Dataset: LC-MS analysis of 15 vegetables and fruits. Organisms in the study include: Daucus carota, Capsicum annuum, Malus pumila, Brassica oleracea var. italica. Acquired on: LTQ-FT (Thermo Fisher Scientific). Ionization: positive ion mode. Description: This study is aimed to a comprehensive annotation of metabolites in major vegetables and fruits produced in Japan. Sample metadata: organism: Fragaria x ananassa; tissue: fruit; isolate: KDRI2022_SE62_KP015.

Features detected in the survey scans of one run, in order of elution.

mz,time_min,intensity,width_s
745.535,53.13,8.3e3,63
224.185,53.22,1.9e4,44
273.206,53.22,1.7e4,19
199.029,53.22,1.0e4,411
487.253,53.28,4.8e4,14
207.159,53.28,3.6e4,34
522.291,53.28,2.1e4,14
518.334,53.28,1.5e4,45
237.184,53.28,1.2e4,18
613.691,53.28,1.2e4,104
438.269,53.36,4.1e4,20
259.190,53.36,3.6e4,20
443.225,53.36,3.3e4,17
224.011,53.36,1.2e4,215
600.268,53.45,1.7e4,19
751.769,53.45,1.1e4,79
708.480,53.55,1.0e4,49
267.086,53.61,1.5e4,16
519.112,53.61,1.1e4,114
434.275,53.68,1.9e4,13
331.153,53.75,6.4e4,23
747.084,53.75,2.2e4,20
251.164,53.82,4.9e4,24
884.531,53.82,1.9e4,23
747.853,53.82,6.5e3,35
274.092,53.87,8.1e3,25
562.361,53.94,2.5e4,53
198.185,53.94,2.1e4,1542
196.017,53.94,9.7e3,284
387.164,54.01,8.2e4,21
341.138,54.01,3.1e4,21
606.388,54.09,4.3e4,61
553.338,54.16,9.5e3,32
618.128,54.23,2.2e4,24
685.040,54.23,1.4e4,24
751.779,54.23,1.3e4,43
972.247,54.28,4.9e4,12
633.100,54.28,3.2e4,29
1242.180,54.28,1.4e4,12
562.071,54.28,1.1e4,71
